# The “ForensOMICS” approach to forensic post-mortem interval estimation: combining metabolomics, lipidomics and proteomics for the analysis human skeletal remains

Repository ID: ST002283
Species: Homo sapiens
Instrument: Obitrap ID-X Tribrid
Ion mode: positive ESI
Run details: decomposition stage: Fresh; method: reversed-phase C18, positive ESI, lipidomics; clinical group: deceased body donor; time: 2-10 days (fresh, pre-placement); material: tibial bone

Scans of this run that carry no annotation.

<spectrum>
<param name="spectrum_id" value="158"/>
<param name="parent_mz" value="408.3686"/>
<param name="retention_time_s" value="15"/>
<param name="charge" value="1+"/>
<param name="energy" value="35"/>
<mz>195.1222 89.0594 196.1262 343.9854 103.0388 90.9761 246.7758 85.0921 166.8968</mz>
<ab>1000 809 422 367 361 350 349 345 312</ab>
</spectrum>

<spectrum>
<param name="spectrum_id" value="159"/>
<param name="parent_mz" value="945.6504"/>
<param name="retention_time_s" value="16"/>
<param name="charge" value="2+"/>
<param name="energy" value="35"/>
<mz>173.4599 253.8645 568.4996 293.8279 205.3382 690.5932 181.3859 205.3268 254.2479 177.3136</mz>
<ab>1000 68 63 62 62 61 61 59 56 49</ab>
</spectrum>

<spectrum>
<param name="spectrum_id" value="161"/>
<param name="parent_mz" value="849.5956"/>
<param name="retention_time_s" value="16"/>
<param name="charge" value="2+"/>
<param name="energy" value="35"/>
<mz>173.4636 173.4542 1073.3019 177.1115 1510.2899 920.5750 315.8429 422.0247 597.4594 225.3208</mz>
<ab>1000 233 112 104 100 93 93 89 86 85</ab>
</spectrum>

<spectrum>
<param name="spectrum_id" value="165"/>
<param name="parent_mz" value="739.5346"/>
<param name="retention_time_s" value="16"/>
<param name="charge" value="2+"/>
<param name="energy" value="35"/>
<mz>173.4591 133.0858 950.5237 1178.7372 360.6337 209.3467 390.3362 505.0183 277.4362 174.8020</mz>
<ab>1000 78 77 76 72 72 70 69 68 68</ab>
</spectrum>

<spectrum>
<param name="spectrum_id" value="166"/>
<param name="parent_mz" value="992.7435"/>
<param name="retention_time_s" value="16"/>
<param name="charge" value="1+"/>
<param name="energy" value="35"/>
<mz>228.8543 220.1708 122.1501 128.9940 114.0960</mz>
<ab>1000 941 749 670 610</ab>
</spectrum>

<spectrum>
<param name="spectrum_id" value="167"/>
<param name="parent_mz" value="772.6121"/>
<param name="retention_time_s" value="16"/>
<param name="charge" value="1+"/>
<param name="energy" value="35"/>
<mz>526.9595 133.0857 298.9588 652.9468 103.0387 89.0595 177.9169 181.0942 134.8225 128.0226</mz>
<ab>1000 958 950 835 683 656 625 618 539 536</ab>
</spectrum>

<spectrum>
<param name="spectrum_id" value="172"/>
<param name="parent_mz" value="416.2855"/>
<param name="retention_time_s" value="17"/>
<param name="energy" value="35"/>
<mz>89.0593 261.0264 163.0081 158.8238 64.0898 133.0858 218.7930 108.0105</mz>
<ab>1000 738 730 729 712 687 681 598</ab>
</spectrum>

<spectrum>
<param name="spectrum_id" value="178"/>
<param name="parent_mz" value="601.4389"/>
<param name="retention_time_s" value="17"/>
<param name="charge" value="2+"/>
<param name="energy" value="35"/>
<mz>173.4656 173.4558 133.0854 177.1115 689.0743 637.6558 397.6445 735.0093 504.7571 684.9199</mz>
<ab>1000 961 477 317 188 178 172 168 166 164</ab>
</spectrum>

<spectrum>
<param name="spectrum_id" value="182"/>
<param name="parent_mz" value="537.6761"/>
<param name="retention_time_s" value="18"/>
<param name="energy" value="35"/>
<mz>133.0855 89.0595 296.2805 502.3363 91.0735 256.7296 276.2539</mz>
<ab>1000 930 528 523 501 485 473</ab>
</spectrum>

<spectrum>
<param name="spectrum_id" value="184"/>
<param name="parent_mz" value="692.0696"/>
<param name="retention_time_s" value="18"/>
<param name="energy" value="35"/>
<mz>89.0595 384.3123 639.6453 531.6464 112.8686</mz>
<ab>1000 683 669 613 534</ab>
</spectrum>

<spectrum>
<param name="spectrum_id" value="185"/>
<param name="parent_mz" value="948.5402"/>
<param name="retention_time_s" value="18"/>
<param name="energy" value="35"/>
<mz>133.0855 843.5309 118.9479</mz>
<ab>1000 538 372</ab>
</spectrum>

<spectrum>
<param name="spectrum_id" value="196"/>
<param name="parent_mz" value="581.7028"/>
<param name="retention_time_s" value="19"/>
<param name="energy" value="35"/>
<mz>467.2338 539.3301 89.0593 482.8557 341.2856 317.2881 388.8559 218.2692 330.2245 410.7825</mz>
<ab>1000 970 911 878 795 759 747 725 718 717</ab>
</spectrum>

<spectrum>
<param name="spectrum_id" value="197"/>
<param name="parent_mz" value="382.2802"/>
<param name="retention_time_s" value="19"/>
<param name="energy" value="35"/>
<mz>164.9202 284.8699 115.0752 271.7732 136.8880 167.7988</mz>
<ab>1000 154 141 130 126 116</ab>
</spectrum>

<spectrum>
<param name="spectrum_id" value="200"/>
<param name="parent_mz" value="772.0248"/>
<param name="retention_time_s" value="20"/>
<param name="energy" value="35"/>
<mz>717.1845 358.6969 89.0594 751.8062 333.2204 326.7311 238.2841 136.8428 114.1339 113.0680</mz>
<ab>1000 796 727 714 652 630 629 591 525 434</ab>
</spectrum>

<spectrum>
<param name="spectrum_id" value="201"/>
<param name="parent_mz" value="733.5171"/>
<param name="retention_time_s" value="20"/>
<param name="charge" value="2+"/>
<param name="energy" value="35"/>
<mz>173.4651 173.4552 1022.5002 767.6249 797.3875 406.5142 248.3472 372.9138 354.4856 219.7870</mz>
<ab>1000 591 157 155 140 130 123 119 118 116</ab>
</spectrum>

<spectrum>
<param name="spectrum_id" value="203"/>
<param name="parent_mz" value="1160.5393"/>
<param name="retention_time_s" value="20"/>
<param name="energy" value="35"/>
<mz>699.5158 521.4011 1038.1401 513.7009 350.1932 209.2559 197.1596 174.8677 135.0734 152.1821</mz>
<ab>1000 963 894 836 783 755 749 736 711 698</ab>
</spectrum>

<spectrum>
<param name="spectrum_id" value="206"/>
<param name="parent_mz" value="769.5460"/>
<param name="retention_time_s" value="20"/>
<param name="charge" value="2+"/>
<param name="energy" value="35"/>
<mz>133.0855 173.4568 177.1117 173.4663 1212.8751 872.5397 385.3680 769.5446 761.0343 1300.9373</mz>
<ab>1000 881 625 558 187 176 175 173 152 148</ab>
</spectrum>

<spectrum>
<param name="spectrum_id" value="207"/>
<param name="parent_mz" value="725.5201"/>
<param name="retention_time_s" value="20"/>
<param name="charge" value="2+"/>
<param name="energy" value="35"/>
<mz>173.4598 133.0856 656.0133 500.4942 390.3115 237.3343 279.8495 219.8619 179.0447 143.1144</mz>
<ab>1000 172 89 83 79 79 77 67 66 63</ab>
</spectrum>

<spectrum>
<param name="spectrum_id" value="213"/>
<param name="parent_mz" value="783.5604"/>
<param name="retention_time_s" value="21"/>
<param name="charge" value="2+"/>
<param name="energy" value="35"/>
<mz>173.4625 1002.9356 356.9281 350.0357 133.0855 264.6249 206.2083 142.5350 249.4744 144.6401</mz>
<ab>1000 87 79 78 73 73 69 69 68 62</ab>
</spectrum>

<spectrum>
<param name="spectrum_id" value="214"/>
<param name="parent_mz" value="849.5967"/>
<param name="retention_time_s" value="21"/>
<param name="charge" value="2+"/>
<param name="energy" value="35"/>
<mz>173.4633 173.4540 1093.8844 1592.2258 1325.9347 719.6336 397.7502 521.2205 289.9530 468.9101</mz>
<ab>1000 207 115 110 109 106 99 98 96 94</ab>
</spectrum>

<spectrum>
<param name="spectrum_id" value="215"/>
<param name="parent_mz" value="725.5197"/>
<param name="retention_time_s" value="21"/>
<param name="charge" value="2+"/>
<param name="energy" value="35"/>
<mz>173.4625 173.4536 584.6951 133.0854 1307.3694 1087.5696 392.2099 807.7556 1135.6185 855.0320</mz>
<ab>1000 188 169 156 116 116 109 104 104 102</ab>
</spectrum>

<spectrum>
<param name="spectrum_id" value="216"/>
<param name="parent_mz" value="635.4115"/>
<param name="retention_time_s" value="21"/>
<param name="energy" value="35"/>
<mz>635.4142 287.7914 89.0594 424.0935 363.0511 100.9437 329.6902 83.0528</mz>
<ab>1000 358 349 331 322 296 292 275</ab>
</spectrum>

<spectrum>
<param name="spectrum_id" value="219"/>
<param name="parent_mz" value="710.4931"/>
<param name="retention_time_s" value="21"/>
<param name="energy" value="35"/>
<mz>89.0601 87.0444 306.8519 177.1129 310.3181 416.9579 329.0783 203.2008</mz>
<ab>1000 565 442 430 425 367 349 342</ab>
</spectrum>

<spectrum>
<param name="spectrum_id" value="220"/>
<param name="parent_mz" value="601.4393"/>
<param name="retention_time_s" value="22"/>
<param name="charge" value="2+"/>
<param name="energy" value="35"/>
<mz>173.4599 133.0856 481.8059 585.4478 969.4434 177.1123 977.7922 628.0035 376.8139 134.3907</mz>
<ab>1000 224 123 107 82 76 71 70 69 60</ab>
</spectrum>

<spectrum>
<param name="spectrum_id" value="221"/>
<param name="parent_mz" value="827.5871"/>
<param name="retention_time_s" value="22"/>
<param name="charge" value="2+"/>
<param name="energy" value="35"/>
<mz>173.4645 173.4549 1625.0891 459.6742 446.9138 373.9977 308.6888 164.2847 224.5057 205.8103</mz>
<ab>1000 405 111 111 98 93 89 88 87 84</ab>
</spectrum>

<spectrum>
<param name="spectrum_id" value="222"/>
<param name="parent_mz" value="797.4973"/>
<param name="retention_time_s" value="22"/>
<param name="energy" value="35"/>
<mz>439.8152 257.1199 338.8104 602.9673 582.8301 296.0055 455.2753 207.9709 257.2744 402.0185</mz>
<ab>1000 949 944 890 846 832 825 790 782 756</ab>
</spectrum>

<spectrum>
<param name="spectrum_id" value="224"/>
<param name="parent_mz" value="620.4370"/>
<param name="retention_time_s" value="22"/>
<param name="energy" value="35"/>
<mz>620.4413 603.4095 89.0596 277.2166 380.7922 103.0735 392.8190 87.0437 260.0270 324.9250</mz>
<ab>1000 427 348 217 184 164 160 152 150 150</ab>
</spectrum>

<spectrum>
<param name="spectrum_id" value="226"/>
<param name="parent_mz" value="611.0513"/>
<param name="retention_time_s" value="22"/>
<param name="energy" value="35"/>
<mz>133.0855 159.9332 160.1000 236.2203 482.2484 184.2040 180.0505 144.1040 181.1585</mz>
<ab>1000 940 876 851 833 827 812 770 764</ab>
</spectrum>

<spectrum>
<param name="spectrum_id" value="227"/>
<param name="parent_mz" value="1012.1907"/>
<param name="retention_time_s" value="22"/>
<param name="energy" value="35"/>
<mz>897.3864 402.7803 130.0718 121.0673 117.0828</mz>
<ab>1000 893 659 629 623</ab>
</spectrum>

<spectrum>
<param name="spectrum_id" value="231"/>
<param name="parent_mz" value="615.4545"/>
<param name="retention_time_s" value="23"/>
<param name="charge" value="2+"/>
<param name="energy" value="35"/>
<mz>173.4638 173.4549 164.9197 233.1910 869.8819 238.4722 221.1398 176.0719 201.8345 133.0858</mz>
<ab>1000 285 120 110 107 105 101 100 95 92</ab>
</spectrum>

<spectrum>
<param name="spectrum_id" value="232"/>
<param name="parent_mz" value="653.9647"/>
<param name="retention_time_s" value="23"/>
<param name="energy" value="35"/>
<mz>89.0594 164.9204 176.8686 430.4169 638.4081 291.3316 133.0857 461.4878 153.1492 305.6750</mz>
<ab>1000 518 495 490 455 448 436 427 417 415</ab>
</spectrum>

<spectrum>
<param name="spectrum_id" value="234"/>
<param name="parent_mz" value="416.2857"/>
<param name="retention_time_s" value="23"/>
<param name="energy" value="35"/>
<mz>164.9201 133.0855 132.8262 120.1232</mz>
<ab>1000 986 579 561</ab>
</spectrum>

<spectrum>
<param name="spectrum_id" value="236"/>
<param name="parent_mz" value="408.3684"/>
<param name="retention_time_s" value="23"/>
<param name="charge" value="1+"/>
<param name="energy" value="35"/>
<mz>89.0595 195.1222 196.1256 333.0949 242.2180 350.9411 198.8378 389.2090 96.8642 244.7988</mz>
<ab>1000 933 480 394 391 377 366 361 338 336</ab>
</spectrum>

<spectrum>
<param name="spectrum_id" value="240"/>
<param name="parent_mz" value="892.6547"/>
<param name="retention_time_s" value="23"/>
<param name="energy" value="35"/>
<mz>845.3571 822.1790 201.0523 196.2027 214.9601 142.1006 135.1517</mz>
<ab>1000 856 817 733 706 616 487</ab>
</spectrum>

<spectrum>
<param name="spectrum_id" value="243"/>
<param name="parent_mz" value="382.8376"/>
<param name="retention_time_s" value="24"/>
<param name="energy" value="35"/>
<mz>164.9201 284.8685 115.0750 236.0010</mz>
<ab>1000 130 105 99</ab>
</spectrum>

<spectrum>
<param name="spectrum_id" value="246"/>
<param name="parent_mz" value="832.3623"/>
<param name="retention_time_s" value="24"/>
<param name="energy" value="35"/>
<mz>133.0859 89.0594 177.1116 526.1750 396.8844 404.9333 408.2737 178.0819 249.8638 150.9382</mz>
<ab>1000 633 527 508 463 430 426 403 403 399</ab>
</spectrum>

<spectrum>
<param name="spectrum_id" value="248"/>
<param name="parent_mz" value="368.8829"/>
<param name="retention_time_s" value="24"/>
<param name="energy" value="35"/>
<mz>164.9202 232.9078 318.8450 142.8831</mz>
<ab>1000 392 244 118</ab>
</spectrum>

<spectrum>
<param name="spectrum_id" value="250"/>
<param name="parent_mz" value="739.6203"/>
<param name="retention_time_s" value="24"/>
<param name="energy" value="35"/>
<mz>89.0594 133.0855 606.4802 473.5233 282.2739 265.7692 288.0118 145.0644 105.0230 98.9294</mz>
<ab>1000 996 760 735 679 663 632 496 409 384</ab>
</spectrum>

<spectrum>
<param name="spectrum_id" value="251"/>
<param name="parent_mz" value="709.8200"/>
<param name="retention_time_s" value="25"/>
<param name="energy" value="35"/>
<mz>89.0601 664.4598 608.3997 133.0864 87.0444 234.1965 375.6779 358.3899 240.7465 496.2699</mz>
<ab>1000 797 511 421 402 377 373 360 349 349</ab>
</spectrum>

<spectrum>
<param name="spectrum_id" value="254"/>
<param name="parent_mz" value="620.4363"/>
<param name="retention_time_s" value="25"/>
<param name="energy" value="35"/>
<mz>620.4391 603.4086 89.0594 133.0854 177.1118 233.1897 277.2144 114.0086 212.2133 229.9925</mz>
<ab>1000 625 578 377 262 209 196 191 171 161</ab>
</spectrum>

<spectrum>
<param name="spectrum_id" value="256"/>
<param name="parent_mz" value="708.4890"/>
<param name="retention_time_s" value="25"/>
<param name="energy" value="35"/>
<mz>708.4973 495.2695 439.2068 663.4584 607.3896 89.0601 133.0864 177.1123 327.0781 467.9050</mz>
<ab>1000 764 447 417 288 241 234 207 165 157</ab>
</spectrum>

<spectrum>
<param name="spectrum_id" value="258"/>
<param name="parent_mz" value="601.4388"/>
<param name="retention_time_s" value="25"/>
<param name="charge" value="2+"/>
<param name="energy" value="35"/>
<mz>133.0855 173.4561 147.3592 173.4658 177.1118 147.3391 147.3692 654.7399 388.9462 147.3497</mz>
<ab>1000 784 757 737 494 322 319 288 280 274</ab>
</spectrum>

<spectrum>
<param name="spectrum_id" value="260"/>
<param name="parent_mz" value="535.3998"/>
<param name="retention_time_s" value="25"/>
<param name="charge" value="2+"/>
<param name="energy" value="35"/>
<mz>173.4629 133.0854 177.1120 406.7481 501.2336 947.5730 111.1164 887.5538 363.8913 164.9206</mz>
<ab>1000 513 123 120 108 106 105 104 99 99</ab>
</spectrum>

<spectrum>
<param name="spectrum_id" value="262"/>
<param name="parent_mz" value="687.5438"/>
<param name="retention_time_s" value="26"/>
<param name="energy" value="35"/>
<mz>89.0594 133.0858 687.5425 486.4513 376.1621 560.1522 91.0334 88.0837</mz>
<ab>1000 878 630 450 441 423 409 381</ab>
</spectrum>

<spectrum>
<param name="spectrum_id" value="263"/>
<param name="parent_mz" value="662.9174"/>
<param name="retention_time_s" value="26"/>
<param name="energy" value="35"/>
<mz>495.2657 607.3910 383.1410 551.3278 439.2031 327.0775 613.7551 472.5544 370.1372 305.1132</mz>
<ab>1000 937 900 707 545 457 385 340 318 317</ab>
</spectrum>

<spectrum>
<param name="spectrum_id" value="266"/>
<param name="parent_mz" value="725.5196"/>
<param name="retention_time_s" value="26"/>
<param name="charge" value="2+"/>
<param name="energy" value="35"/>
<mz>173.4607 133.0854 177.1115 221.1385 1012.9361 569.0955 1306.5702 641.9731 162.1736 191.7575</mz>
<ab>1000 299 170 92 87 86 82 76 72 61</ab>
</spectrum>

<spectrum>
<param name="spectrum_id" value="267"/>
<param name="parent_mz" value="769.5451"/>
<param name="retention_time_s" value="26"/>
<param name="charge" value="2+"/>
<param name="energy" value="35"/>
<mz>173.4606 133.0854 177.1118 1391.0768 1187.2007 480.4223 211.5859 290.1593 215.6671 142.5129</mz>
<ab>1000 372 224 105 100 87 78 77 75 70</ab>
</spectrum>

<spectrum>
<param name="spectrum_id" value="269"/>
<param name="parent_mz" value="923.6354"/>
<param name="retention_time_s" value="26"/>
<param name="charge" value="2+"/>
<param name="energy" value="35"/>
<mz>173.4566 173.4661 1210.1674 353.3073 834.9671 572.6673 879.5939 342.0387 572.3167 268.1634</mz>
<ab>1000 654 174 148 148 148 145 144 137 134</ab>
</spectrum>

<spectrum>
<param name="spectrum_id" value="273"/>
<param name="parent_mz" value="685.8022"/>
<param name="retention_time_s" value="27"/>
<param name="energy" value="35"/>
<mz>89.0594 133.0855 669.6523 552.9770 186.1808 106.9992 628.9597 96.8707 88.8848</mz>
<ab>1000 533 404 379 358 341 341 340 316</ab>
</spectrum>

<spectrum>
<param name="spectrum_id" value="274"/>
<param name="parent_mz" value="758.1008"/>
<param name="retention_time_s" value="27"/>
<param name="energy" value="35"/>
<mz>666.8846 389.8248 319.7502 341.0102 622.1815 238.0627 139.1222 109.0237</mz>
<ab>1000 990 989 961 936 858 760 582</ab>
</spectrum>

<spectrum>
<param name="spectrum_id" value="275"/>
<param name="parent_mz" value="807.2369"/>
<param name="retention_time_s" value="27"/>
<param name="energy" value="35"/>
<mz>248.9415 747.6757 784.8936 756.8730 315.9846 368.6512 200.9812 323.3278 152.8217 123.0427</mz>
<ab>1000 973 936 899 813 808 772 736 663 575</ab>
</spectrum>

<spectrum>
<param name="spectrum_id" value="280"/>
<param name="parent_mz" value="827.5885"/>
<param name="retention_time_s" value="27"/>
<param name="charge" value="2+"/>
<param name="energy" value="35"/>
<mz>173.4610 1095.3411 668.6474 1189.1569 706.9053 243.0922 1474.1217 370.7156 297.0341 138.0430</mz>
<ab>1000 107 94 94 91 91 89 81 81 77</ab>
</spectrum>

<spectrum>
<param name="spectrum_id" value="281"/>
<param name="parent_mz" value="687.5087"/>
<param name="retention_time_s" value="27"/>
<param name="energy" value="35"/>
<mz>89.0594 133.0855 474.1186 309.9098 353.6592 177.1124 97.9724 226.9647 249.7198</mz>
<ab>1000 729 379 371 365 351 347 346 318</ab>
</spectrum>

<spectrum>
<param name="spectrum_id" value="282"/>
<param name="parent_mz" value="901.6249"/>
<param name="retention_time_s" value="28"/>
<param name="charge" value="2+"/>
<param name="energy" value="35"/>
<mz>173.4607 147.3578 147.3474 147.3668 330.2339 147.3290 1313.0848 915.5829 734.2361 147.3764</mz>
<ab>1000 503 215 191 175 155 151 147 146 142</ab>
</spectrum>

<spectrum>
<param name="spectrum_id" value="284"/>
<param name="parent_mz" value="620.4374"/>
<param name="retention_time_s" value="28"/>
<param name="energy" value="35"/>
<mz>620.4414 603.4110 89.0595 277.2159 133.0856 233.1899 140.9383 322.8135 308.2933 486.2446</mz>
<ab>1000 455 312 289 263 219 163 162 153 152</ab>
</spectrum>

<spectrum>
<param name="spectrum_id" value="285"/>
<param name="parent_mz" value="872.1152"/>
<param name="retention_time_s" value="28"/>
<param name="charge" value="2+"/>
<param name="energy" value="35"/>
<mz>173.4567 173.4662 1001.0731 879.2052 345.1062 255.1112 645.1791 312.9843 177.9503 240.6075</mz>
<ab>1000 657 137 121 113 113 113 104 104 93</ab>
</spectrum>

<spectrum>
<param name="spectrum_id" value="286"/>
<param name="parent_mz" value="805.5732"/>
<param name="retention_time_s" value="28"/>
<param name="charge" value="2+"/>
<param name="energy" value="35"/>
<mz>173.4590 805.5841 968.3872 498.5401 556.2640 386.0817 406.8080 772.8224 250.5375 145.0778</mz>
<ab>1000 129 100 87 87 84 82 81 73 68</ab>
</spectrum>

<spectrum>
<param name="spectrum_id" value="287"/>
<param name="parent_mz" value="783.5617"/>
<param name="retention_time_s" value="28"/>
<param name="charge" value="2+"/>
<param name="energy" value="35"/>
<mz>173.4621 820.6501 257.2939 1033.1826 1373.2139 1522.0548 1567.2766 140.1510 511.5466 254.6736</mz>
<ab>1000 110 106 99 99 99 98 91 90 90</ab>
</spectrum>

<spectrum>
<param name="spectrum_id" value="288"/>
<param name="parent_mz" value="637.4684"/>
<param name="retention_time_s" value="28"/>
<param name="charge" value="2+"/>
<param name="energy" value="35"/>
<mz>173.4622 147.3559 147.3652 147.3753 133.0856 429.9785 716.1338 165.4322 992.1810 147.3457</mz>
<ab>1000 428 247 161 151 144 142 138 136 136</ab>
</spectrum>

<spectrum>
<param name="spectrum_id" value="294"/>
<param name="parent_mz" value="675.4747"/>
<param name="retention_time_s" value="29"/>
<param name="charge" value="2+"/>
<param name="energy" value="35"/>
<mz>173.4611 147.3628 147.3535 1305.8673 133.0856 147.3731 147.3336 686.9727 147.3425 1278.1415</mz>
<ab>1000 353 231 202 199 165 159 158 152 149</ab>
</spectrum>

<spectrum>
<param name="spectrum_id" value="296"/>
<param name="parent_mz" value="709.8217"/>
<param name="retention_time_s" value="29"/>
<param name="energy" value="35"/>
<mz>89.0601 177.1130 496.2719 133.0864 412.4987 215.9445 231.9872 211.9356 232.1094 170.9140</mz>
<ab>1000 518 493 467 380 358 358 355 328 320</ab>
</spectrum>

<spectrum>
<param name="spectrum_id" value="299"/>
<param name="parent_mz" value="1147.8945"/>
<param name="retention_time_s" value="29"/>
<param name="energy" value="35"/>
<mz>968.0993 1014.0945 606.8407 608.0408 309.7375 253.3090 135.8237</mz>
<ab>1000 990 965 873 843 775 730</ab>
</spectrum>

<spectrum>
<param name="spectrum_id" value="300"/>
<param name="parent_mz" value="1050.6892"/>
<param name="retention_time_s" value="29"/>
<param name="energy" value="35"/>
<mz>359.9120 472.8152 402.2058 364.8318 277.0146 181.1268 158.9512 123.1468 123.0305 114.8772</mz>
<ab>1000 961 951 883 768 743 729 577 569 556</ab>
</spectrum>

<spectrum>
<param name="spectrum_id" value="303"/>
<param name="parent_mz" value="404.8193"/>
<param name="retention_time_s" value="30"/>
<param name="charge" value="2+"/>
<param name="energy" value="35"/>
<mz>164.9201 173.4581 306.8515 284.8692 689.3657 173.4668 760.8516 342.3575 200.4897 210.5215</mz>
<ab>1000 491 386 217 107 102 102 89 86 82</ab>
</spectrum>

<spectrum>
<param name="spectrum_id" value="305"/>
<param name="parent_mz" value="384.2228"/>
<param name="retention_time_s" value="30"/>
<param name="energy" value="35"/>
<mz>117.0907 103.0386 175.1328 164.9202 276.9680 82.9963 196.7662 69.0313</mz>
<ab>1000 628 547 403 385 332 303 296</ab>
</spectrum>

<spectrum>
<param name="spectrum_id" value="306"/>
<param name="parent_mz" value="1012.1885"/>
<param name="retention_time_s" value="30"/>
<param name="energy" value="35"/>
<mz>844.6270 668.6662 672.1572 930.8994 133.0856 333.6553 179.2177 141.1436 108.0479 108.8610</mz>
<ab>1000 883 867 850 838 722 669 601 522 436</ab>
</spectrum>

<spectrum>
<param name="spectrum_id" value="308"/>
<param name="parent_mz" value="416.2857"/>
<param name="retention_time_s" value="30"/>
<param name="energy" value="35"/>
<mz>164.9199 134.0352 268.0373 210.0539 267.8271 133.0855 183.2314 123.9943 82.9371</mz>
<ab>1000 713 687 651 650 625 624 622 615</ab>
</spectrum>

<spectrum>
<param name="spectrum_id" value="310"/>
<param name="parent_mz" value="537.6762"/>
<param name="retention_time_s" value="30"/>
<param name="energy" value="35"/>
<mz>89.0596 346.9742 456.1136 113.1552 265.8607 519.6721 480.5866 161.8501 461.6792 100.0185</mz>
<ab>1000 558 542 521 521 501 495 494 476 443</ab>
</spectrum>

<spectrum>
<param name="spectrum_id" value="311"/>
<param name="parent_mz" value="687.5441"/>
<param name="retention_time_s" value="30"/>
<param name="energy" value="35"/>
<mz>89.0594 133.0856 87.0439 107.1195 100.8501 241.8869 93.9529</mz>
<ab>1000 713 390 327 321 309 280</ab>
</spectrum>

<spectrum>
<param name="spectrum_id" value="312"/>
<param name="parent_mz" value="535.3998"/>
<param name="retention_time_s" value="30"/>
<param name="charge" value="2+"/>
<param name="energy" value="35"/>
<mz>173.4601 133.0855 147.3625 147.3516 177.1116 147.3719 428.2614 147.3440 201.5045 147.3814</mz>
<ab>1000 677 498 348 271 243 193 190 152 147</ab>
</spectrum>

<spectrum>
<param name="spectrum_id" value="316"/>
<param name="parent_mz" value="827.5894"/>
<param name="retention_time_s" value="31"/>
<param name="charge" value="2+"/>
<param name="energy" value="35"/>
<mz>173.4644 173.4548 727.3423 1472.2350 1581.8580 340.7797 1316.9062 435.6938 202.5549 410.6228</mz>
<ab>1000 375 150 123 122 114 110 110 108 102</ab>
</spectrum>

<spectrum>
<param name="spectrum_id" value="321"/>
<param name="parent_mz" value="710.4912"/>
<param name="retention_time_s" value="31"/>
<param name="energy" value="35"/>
<mz>89.0601 384.1464 440.2105 223.0816 170.7953 134.9656 165.8152 195.9776 107.0213 111.0871</mz>
<ab>1000 660 410 366 361 336 325 313 305 303</ab>
</spectrum>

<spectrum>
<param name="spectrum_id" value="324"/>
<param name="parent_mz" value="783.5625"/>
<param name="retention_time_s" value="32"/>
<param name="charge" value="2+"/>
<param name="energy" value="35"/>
<mz>173.4598 147.3615 133.0857 1522.0607 147.3505 147.3807 147.3421 493.9814 1096.6527 289.6494</mz>
<ab>1000 436 259 246 220 213 171 168 150 145</ab>
</spectrum>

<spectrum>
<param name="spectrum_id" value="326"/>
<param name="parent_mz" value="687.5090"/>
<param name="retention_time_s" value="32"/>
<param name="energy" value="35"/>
<mz>89.0595 133.0858 270.9431 112.0366 508.8723 107.1063 390.1100 151.8518 208.2260 142.0751</mz>
<ab>1000 826 477 455 438 407 399 396 386 384</ab>
</spectrum>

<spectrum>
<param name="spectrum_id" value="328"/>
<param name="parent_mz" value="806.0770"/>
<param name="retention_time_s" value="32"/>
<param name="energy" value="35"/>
<mz>89.0596 133.0857 756.7102 234.1172 261.9484 528.9182 426.9130 253.7419 176.8453 144.0453</mz>
<ab>1000 855 539 513 497 491 447 394 380 364</ab>
</spectrum>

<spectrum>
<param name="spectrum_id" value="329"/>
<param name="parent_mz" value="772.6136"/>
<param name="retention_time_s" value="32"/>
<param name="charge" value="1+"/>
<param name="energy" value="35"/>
<mz>133.0855 89.0594 650.9430 313.0170 142.9668 100.1116 105.9465 114.0079</mz>
<ab>1000 690 603 551 416 348 343 334</ab>
</spectrum>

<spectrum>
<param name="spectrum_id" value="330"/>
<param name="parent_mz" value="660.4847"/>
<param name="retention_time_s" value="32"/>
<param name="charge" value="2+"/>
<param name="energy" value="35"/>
<mz>173.4597 147.3595 133.0856 544.2415 147.3694 968.6913 147.3503 433.6402 357.7566 178.0437</mz>
<ab>1000 465 210 195 189 181 180 141 137 132</ab>
</spectrum>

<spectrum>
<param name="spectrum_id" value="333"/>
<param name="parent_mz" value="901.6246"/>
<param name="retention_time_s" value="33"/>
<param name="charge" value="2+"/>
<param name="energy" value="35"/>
<mz>173.4602 568.1031 572.3411 1610.4492 519.1614 1130.5065 442.6941 1764.5813 924.6938 173.4893</mz>
<ab>1000 78 74 72 71 70 68 68 67 65</ab>
</spectrum>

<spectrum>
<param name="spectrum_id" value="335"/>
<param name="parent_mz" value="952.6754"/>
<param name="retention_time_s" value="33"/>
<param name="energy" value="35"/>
<mz>513.1190 883.1035 789.1359 321.0023 225.2516 261.9718 113.9008</mz>
<ab>1000 904 885 795 767 702 623</ab>
</spectrum>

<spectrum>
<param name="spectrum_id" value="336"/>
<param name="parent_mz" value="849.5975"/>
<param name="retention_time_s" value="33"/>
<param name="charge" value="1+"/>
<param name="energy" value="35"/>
<mz>423.4344 361.8716 801.5864 568.1276 792.2159 310.7568 265.1786 175.9263 182.9438 115.9319</mz>
<ab>1000 916 906 863 839 812 724 707 673 609</ab>
</spectrum>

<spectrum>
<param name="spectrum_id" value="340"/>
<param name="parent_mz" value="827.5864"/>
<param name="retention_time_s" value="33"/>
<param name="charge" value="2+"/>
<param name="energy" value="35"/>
<mz>173.4653 173.4558 1366.7938 1197.0651 679.6696 520.6274 368.8879 1137.8821 1110.6134 206.3892</mz>
<ab>1000 812 166 151 151 149 148 139 136 132</ab>
</spectrum>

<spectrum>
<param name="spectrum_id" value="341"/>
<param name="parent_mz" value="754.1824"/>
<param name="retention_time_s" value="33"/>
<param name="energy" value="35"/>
<mz>518.0516 89.0596 224.9605 619.1379 228.2023 380.2055 469.1877 221.1274 160.8812 150.0951</mz>
<ab>1000 898 847 721 705 671 670 660 643 567</ab>
</spectrum>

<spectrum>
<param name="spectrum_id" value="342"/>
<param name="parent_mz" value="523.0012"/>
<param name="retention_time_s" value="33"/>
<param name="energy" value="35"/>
<mz>89.0595 133.0862 387.7603 166.1849 164.9201 416.3633 258.0818 153.1893</mz>
<ab>1000 570 439 432 425 417 398 367</ab>
</spectrum>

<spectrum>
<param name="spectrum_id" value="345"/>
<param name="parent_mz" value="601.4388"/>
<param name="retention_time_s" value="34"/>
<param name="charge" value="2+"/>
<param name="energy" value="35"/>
<mz>173.4601 133.0855 177.1112 416.2555 740.0967 887.8380 243.1512 262.9221 400.5466 733.3853</mz>
<ab>1000 359 140 127 106 101 97 96 96 94</ab>
</spectrum>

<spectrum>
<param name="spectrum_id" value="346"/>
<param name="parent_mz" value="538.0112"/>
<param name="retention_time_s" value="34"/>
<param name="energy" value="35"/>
<mz>89.0595 133.0855 177.1124 459.4570 412.7481</mz>
<ab>1000 775 558 528 432</ab>
</spectrum>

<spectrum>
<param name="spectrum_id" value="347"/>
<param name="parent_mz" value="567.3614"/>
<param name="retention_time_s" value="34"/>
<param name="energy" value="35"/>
<mz>133.0856 164.9206 89.0594 385.8535 371.1287 143.8751 283.2027 146.1111</mz>
<ab>1000 979 865 725 676 656 623 613</ab>
</spectrum>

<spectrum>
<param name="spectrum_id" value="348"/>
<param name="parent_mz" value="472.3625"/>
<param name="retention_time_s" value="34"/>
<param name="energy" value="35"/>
<mz>472.3634 133.0859 165.0223 85.0460 225.7751 393.0882 119.0947 211.0007 360.9245 115.8585</mz>
<ab>1000 905 889 777 761 749 745 744 730 705</ab>
</spectrum>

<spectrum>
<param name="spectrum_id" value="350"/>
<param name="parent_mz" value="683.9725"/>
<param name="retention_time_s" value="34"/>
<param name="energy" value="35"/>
<mz>89.0595 293.3648 275.7932 120.9017</mz>
<ab>1000 525 420 409</ab>
</spectrum>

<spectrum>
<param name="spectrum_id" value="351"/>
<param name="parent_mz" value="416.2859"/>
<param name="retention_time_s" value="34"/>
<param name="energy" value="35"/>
<mz>371.2282 133.0860 278.9033 85.9887 128.1574 149.0655 278.1544 309.7648 73.0282 89.0595</mz>
<ab>1000 908 704 696 687 679 671 646 627 626</ab>
</spectrum>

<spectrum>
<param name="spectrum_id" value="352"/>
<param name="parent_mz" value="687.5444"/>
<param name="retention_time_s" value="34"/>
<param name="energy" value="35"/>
<mz>89.0594 133.0858 344.2518 427.6602 661.0267 271.9661 173.1460 318.2999 107.0931 231.0921</mz>
<ab>1000 683 357 354 344 335 327 323 320 307</ab>
</spectrum>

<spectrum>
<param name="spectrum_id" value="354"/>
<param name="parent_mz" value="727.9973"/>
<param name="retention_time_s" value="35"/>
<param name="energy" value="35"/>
<mz>89.0601 133.0861 587.5596 284.0405 164.1023 83.0989 500.0713 182.0506</mz>
<ab>1000 506 336 325 323 316 286 272</ab>
</spectrum>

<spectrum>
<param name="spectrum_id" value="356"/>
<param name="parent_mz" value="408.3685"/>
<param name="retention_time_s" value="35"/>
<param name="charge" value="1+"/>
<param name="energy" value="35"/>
<mz>173.4592 89.0594 196.1256 195.1227 201.4554 120.4323 81.5898 64.3088 130.3261 135.2369</mz>
<ab>1000 146 137 113 86 85 78 77 71 69</ab>
</spectrum>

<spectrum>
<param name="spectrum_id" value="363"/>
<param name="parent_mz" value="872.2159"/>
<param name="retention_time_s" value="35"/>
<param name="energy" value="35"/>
<mz>402.8679 534.1569 465.3564 466.0344 196.0678 186.8311 262.2131 197.9329 190.0418 109.9472</mz>
<ab>1000 917 842 750 708 687 651 647 646 454</ab>
</spectrum>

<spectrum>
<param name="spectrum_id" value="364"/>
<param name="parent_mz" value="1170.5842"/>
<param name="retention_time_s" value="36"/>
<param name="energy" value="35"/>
<mz>774.5743 317.9515 342.9178 343.8910</mz>
<ab>1000 772 737 688</ab>
</spectrum>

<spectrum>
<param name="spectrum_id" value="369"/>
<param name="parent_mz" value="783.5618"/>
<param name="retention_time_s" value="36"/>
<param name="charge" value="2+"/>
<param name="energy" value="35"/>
<mz>173.4618 1522.0585 133.0857 1521.0602 314.4837 665.0237 327.6367 631.2368 203.8026 153.5318</mz>
<ab>1000 147 96 85 76 75 69 69 65 60</ab>
</spectrum>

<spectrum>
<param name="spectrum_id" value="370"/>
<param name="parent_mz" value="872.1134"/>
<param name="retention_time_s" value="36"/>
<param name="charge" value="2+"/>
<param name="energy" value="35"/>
<mz>173.4615 492.2366 596.2579 273.5703 624.0869 872.1179 185.3846 589.5259 645.2304 260.5822</mz>
<ab>1000 99 95 90 89 88 87 86 86 86</ab>
</spectrum>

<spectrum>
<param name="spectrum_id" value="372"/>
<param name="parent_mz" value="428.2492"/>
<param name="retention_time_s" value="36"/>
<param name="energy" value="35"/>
<mz>164.9201 203.8080 103.0386 242.7885 355.9742 287.2811 155.1138</mz>
<ab>1000 414 386 366 358 348 328</ab>
</spectrum>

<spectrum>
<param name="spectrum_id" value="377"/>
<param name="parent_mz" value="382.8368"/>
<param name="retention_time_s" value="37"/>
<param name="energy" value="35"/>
<mz>164.9202 284.8695 115.0750 85.9672 328.7345 320.8432 98.9521 372.8365</mz>
<ab>1000 247 228 141 135 133 124 120</ab>
</spectrum>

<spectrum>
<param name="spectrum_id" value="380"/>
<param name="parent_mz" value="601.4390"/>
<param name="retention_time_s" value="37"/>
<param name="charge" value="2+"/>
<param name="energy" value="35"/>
<mz>173.4580 133.0855 177.1118 750.6881 173.4670 417.2590 707.6010 164.9202 750.5864 627.2868</mz>
<ab>1000 475 328 282 269 179 143 137 135 125</ab>
</spectrum>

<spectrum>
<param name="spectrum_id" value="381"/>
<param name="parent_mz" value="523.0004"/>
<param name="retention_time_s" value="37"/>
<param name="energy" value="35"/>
<mz>89.0594 177.1116 202.2027 133.0855 192.2260 239.2191 135.1079 303.9945</mz>
<ab>1000 568 564 487 459 427 419 417</ab>
</spectrum>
